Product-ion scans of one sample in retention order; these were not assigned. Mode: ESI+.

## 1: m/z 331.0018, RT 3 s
m/z 302.8665[10]  284.8556[3]  269.2664[12]  268.2617[2]  258.8768[9]  176.9890[8]  174.9919[4]  116.9949[2]  100.9885[2]  98.9844[100].

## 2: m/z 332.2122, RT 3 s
m/z 332.2122[93]  320.8697[4]  304.8641[22]  303.8666[8]  286.8535[7]  270.2698[8]  260.8746[21]  259.8771[6]  176.9892[9]  136.0616[6]  100.9885[4]  98.9845[100].

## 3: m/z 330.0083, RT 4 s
m/z 302.8665[4]  269.2665[10]  268.2631[42]  258.8768[4]  176.9889[6]  174.9920[6]  116.9948[2]  98.9844[100].

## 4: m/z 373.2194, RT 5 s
m/z 373.2195[100]  357.0673[3]  346.7912[1]  330.8912[1]  313.1976[1]  305.0167[1]  301.0601[2]  287.0067[13]  286.0106[2]  285.0106[4]  278.8662[1]  270.9750[1]  257.0536[1]  253.8804[1]  93.0545[4]  92.0572[3]  91.0578[27]  87.0020[1]  73.0474[7]  63.8833[1].

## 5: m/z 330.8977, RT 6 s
m/z 302.8665[11]  284.8556[4]  269.2663[16]  268.2635[2]  258.8768[10]  176.9888[8]  174.9919[5]  100.9887[2]  98.9844[100].

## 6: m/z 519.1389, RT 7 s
m/z 415.0374[4]  382.4223[3]  359.0284[13]  344.9741[26]  300.0628[6]  299.0612[100]  281.0513[11]  239.0953[7]  225.0424[4]  205.8862[3]  167.0552[44]  150.0446[3]  149.0450[12]  134.1157[3]  91.0577[25]  73.0474[5]  64.9220[3].

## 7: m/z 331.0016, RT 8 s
m/z 302.8665[12]  284.8558[4]  269.2664[14]  268.2631[2]  258.8768[10]  176.9890[9]  174.9921[5]  116.9948[2]  100.9885[2]  98.9845[100].

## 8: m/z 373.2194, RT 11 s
m/z 373.2193[100]  357.0681[4]  355.0691[1]  315.0951[1]  305.0176[3]  288.0066[1]  287.0067[11]  286.0062[2]  285.0101[2]  271.9709[1]  270.9769[3]  264.8795[1]  253.8812[1]  167.0557[1]  93.0544[5]  92.0617[1]  91.0577[24]  90.9769[1]  75.0441[1]  74.0468[1]  73.0474[5]  53.9916[1].

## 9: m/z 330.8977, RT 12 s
m/z 302.8666[11]  284.8558[4]  269.2663[16]  268.2632[2]  258.8768[10]  176.9889[8]  174.9920[5]  116.9949[2]  100.9886[2]  98.9844[100].

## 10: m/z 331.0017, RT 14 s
m/z 302.8664[11]  284.8561[3]  269.2664[14]  268.2628[2]  258.8767[9]  176.9888[8]  174.9920[5]  116.9950[2]  100.9885[2]  98.9845[100].

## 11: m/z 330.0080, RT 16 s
m/z 302.8665[4]  269.2662[9]  268.2630[44]  258.8762[3]  176.9888[5]  174.9919[8]  116.9948[2]  98.9845[100].

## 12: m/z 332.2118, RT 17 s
m/z 332.2117[100]  320.8697[4]  304.8643[24]  303.8660[10]  286.8536[8]  270.2694[7]  261.8561[4]  260.8741[21]  259.8775[5]  242.8634[4]  177.9929[3]  176.9891[7]  136.0612[2]  100.9889[3]  98.9844[85].

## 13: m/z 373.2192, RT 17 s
m/z 373.2193[100]  357.0673[3]  313.1971[1]  305.0190[1]  301.0602[1]  288.0059[1]  287.0068[11]  286.0094[2]  285.0099[4]  270.9758[1]  142.1801[1]  93.0548[5]  92.0615[1]  92.0564[1]  91.0578[24]  75.0441[1]  73.0472[5].

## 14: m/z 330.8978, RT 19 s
m/z 302.8664[12]  284.8557[4]  269.2663[16]  268.2633[2]  258.8768[11]  176.9889[8]  174.9919[5]  116.9948[2]  100.9885[3]  98.9844[100].

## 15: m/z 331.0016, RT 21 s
m/z 302.8664[13]  284.8557[3]  269.2665[15]  268.2629[2]  258.8769[10]  240.8660[2]  176.9889[9]  174.9918[5]  116.9947[2]  100.9888[2]  98.9845[100].

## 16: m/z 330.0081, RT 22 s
m/z 302.8666[4]  269.2666[9]  268.2631[45]  258.8765[3]  176.9889[5]  174.9920[7]  98.9845[100].

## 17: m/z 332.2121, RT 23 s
m/z 332.2121[100]  304.8641[21]  303.8656[9]  286.8522[7]  270.2693[7]  261.8559[4]  260.8742[22]  259.8781[6]  176.9887[9]  163.9403[3]  136.0616[4]  100.9886[4]  98.9844[97].

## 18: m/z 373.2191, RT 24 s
m/z 373.2192[100]  367.6672[1]  358.0663[1]  357.0671[3]  305.0201[1]  287.0061[10]  286.0102[3]  285.0085[3]  270.9754[2]  264.8766[1]  93.0546[4]  92.0570[1]  91.0577[21]  90.9770[1]  75.0266[1]  73.0474[6].

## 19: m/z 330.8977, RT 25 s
m/z 302.8664[13]  284.8556[3]  269.2664[16]  268.2632[2]  258.8767[10]  176.9889[8]  174.9920[5]  100.9887[2]  98.9844[100].

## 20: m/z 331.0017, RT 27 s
m/z 302.8667[10]  284.8564[3]  269.2664[13]  268.2635[2]  258.8769[9]  176.9889[8]  174.9919[6]  116.9948[2]  100.9887[2]  98.9845[100].

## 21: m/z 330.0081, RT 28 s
m/z 302.8667[4]  269.2666[8]  268.2631[39]  258.8763[3]  176.9887[5]  174.9920[6]  98.9845[100].

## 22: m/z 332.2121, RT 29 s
m/z 332.2122[100]  320.8698[3]  304.8643[25]  303.8671[10]  286.8530[6]  285.8545[3]  270.2702[5]  261.8559[5]  260.8748[17]  259.8790[6]  256.1310[2]  242.8640[4]  176.9889[8]  136.0616[5]  100.9885[3]  98.9845[91].

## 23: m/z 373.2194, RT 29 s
m/z 373.2192[100]  361.0759[1]  357.0679[3]  305.0192[1]  301.0600[1]  288.0071[1]  287.0065[12]  286.0092[2]  285.0100[4]  272.0566[1]  270.9753[1]  264.8793[1]  257.0526[1]  253.8810[1]  93.0544[5]  92.0567[1]  91.0577[23]  90.9770[1]  81.0332[1]  73.0472[5]  64.9612[1].

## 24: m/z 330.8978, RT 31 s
m/z 302.8664[13]  284.8560[4]  269.2664[17]  268.2631[3]  258.8767[11]  176.9888[8]  174.9920[5]  100.9887[2]  98.9844[100].

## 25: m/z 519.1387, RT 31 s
m/z 503.9706[2]  457.8046[3]  443.1894[3]  436.4965[3]  359.0289[13]  345.9752[4]  344.9754[41]  300.0623[16]  299.0611[100]  281.0523[12]  267.0176[3]  239.9936[2]  239.0945[10]  225.0433[3]  211.0860[2]  171.9462[2]  167.0551[53]  162.9211[2]  149.0443[20]  107.9142[2]  91.0578[44]  80.8958[2]  73.0474[10]  66.8868[23].

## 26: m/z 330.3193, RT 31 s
m/z 302.8665[12]  301.8697[3]  284.8558[4]  269.2664[18]  268.2631[29]  258.8769[10]  257.8798[2]  176.9890[8]  174.9921[6]  116.9949[2]  98.9844[100].

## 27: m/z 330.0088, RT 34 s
m/z 302.8667[4]  269.2665[9]  268.2632[44]  258.8767[3]  176.9890[4]  174.9921[8]  116.9949[2]  98.9845[100].

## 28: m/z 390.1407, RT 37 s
m/z 390.1369[100]  331.9755[2]  323.0388[2]  293.0174[4]  272.0670[2]  271.0638[4]  260.0269[2]  250.0848[2]  249.0824[3]  244.0790[11]  226.0684[29]  215.9583[2]  215.9231[2]  214.0061[3]  213.9265[2]  201.9355[1]  199.9847[8]  187.0575[1]  185.9612[9]  184.9798[1]  184.0110[10]  169.9859[3]  156.0422[3]  153.9910[3]  149.0233[9]  141.0721[2]  140.0681[15]  135.9772[5]  120.0033[8]  112.8959[4]  98.9195[1]  96.9222[4]  90.9771[1]  82.9454[2]  80.9483[9]  71.0861[1].

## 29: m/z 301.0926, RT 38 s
m/z 240.2320[20]  185.9612[8]  184.9797[5]  184.0110[24]  169.9857[8]  162.0289[9]  141.0716[3]  140.0681[100]  135.9772[2]  112.8959[4]  96.9222[8].

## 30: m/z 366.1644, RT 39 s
m/z 271.0643[5]  249.0815[4]  227.1002[11]  169.9859[3]  156.0421[19]  141.0722[2]  140.0682[100]  134.0189[4]  120.0033[14]  114.8934[7]  112.8960[10]  96.9222[3].

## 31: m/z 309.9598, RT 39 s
m/z 272.0674[3]  271.0643[17]  249.0824[3]  214.0063[2]  184.0111[100]  169.9859[25]  156.0422[14]  153.9910[2]  151.9846[3]  141.0718[3]  140.0682[43]  135.9772[33]  134.0190[10]  120.0034[24]  114.8933[3]  96.9223[11]  80.9485[4]  59.0612[2].

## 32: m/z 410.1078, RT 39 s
m/z 280.0908[3]  272.0670[4]  271.0641[100]  249.0824[3]  235.9209[2]  221.0186[2]  216.9228[4]  215.9587[5]  199.9850[7]  196.8683[3]  184.0109[10]  180.8941[3]  169.9852[2]  161.0295[2]  160.0343[2]  158.0402[5]  156.0421[41]  151.9513[3]  140.0682[65]  135.9771[4]  120.0034[28]  114.8933[5]  112.8961[8]  98.9194[9]  96.9222[10]  90.9772[5]  80.9484[16]  59.0612[2].

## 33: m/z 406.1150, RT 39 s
m/z 346.0006[8]  291.0203[8]  287.9374[8]  287.0387[8]  280.0919[41]  271.0641[23]  229.9800[18]  221.0183[29]  215.9589[21]  214.0064[8]  201.9364[15]  199.9848[27]  198.9741[9]  185.9603[20]  184.9800[10]  184.0109[47]  180.8943[9]  169.9858[30]  169.9648[14]  158.0399[20]  157.0458[14]  156.0421[99]  153.9908[19]  151.9510[12]  141.0717[11]  140.0681[100]  135.9771[40]  134.0188[7]  120.0034[28]  114.8934[45]  112.8960[74]  104.1073[22]  98.9194[20]  96.9222[92]  80.9484[14]  66.9283[8].

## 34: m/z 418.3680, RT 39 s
m/z 301.2847[11]  287.0381[7]  271.0639[19]  257.1471[5]  242.9389[3]  241.2354[2]  240.2320[27]  199.9848[14]  185.9604[11]  184.0110[35]  180.8943[2]  169.9857[6]  156.0421[48]  141.0717[7]  140.0681[100]  135.9770[3]  120.0033[3]  118.0864[16]  114.8935[3]  112.8960[16]  98.9193[8]  96.9222[15]  74.0971[2].

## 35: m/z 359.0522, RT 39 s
m/z 185.9605[7]  184.9798[2]  184.0110[21]  169.9857[6]  156.0421[6]  140.0681[100]  135.9771[2]  114.8934[2]  112.8960[5]  96.9222[15]  80.9484[2]  74.0970[2].

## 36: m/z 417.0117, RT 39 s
m/z 280.0920[2]  271.0640[7]  242.9389[2]  221.0187[2]  185.9604[7]  184.0111[21]  180.8941[2]  169.9859[5]  156.0421[17]  141.0719[3]  140.0682[100]  135.9771[5]  120.0035[3]  114.8934[4]  112.8961[9]  104.1073[2]  96.9222[19]  80.9484[2].

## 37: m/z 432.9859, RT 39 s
m/z 375.0276[5]  272.0666[2]  271.0639[23]  260.0282[2]  257.1470[15]  201.9352[4]  199.9848[24]  198.8629[2]  196.8673[2]  185.9603[9]  184.9799[4]  184.0110[51]  180.8944[3]  169.9858[4]  156.0421[82]  141.0717[7]  140.0681[100]  135.9771[3]  120.0033[6]  114.8934[4]  112.8960[20]  96.9222[7]  82.9454[3]  80.9484[6]  74.0970[2].

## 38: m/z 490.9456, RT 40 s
m/z 432.0859[7]  375.0273[4]  316.9878[2]  315.0129[3]  287.0380[6]  271.0640[15]  257.1469[11]  201.9357[5]  199.9848[29]  196.8677[3]  185.9600[8]  184.0109[37]  180.8943[3]  169.9855[4]  158.0397[4]  157.0456[3]  156.0420[72]  151.9510[2]  141.0717[5]  140.0681[100]  135.9770[6]  120.0033[6]  114.8932[4]  112.8959[17]  104.1074[3]  96.9221[6]  80.9484[3]  74.0970[3].

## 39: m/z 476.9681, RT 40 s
m/z 345.0318[4]  287.0377[7]  271.0639[8]  257.1471[6]  199.9848[11]  185.9602[8]  184.0109[21]  169.9857[4]  158.0400[3]  157.0458[3]  156.0421[54]  141.0718[5]  140.0681[100]  135.9772[5]  120.0033[6]  114.8932[4]  112.8960[15]  98.9193[3]  96.9221[9]  74.0971[3].

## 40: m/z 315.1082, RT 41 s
m/z 257.1469[27]  199.9848[20]  196.8679[3]  184.9797[2]  184.0109[32]  141.0716[5]  140.0681[100]  120.0033[4]  112.8959[2]  96.9221[3]  82.9454[4]  80.9484[13].

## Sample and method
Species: Bathymodiolus brooksi
MS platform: Q Exactive
Preparation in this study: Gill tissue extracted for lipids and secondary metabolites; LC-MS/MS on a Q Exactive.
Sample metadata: material: gill tissue
Study: Bathymodiolus comp
Accession: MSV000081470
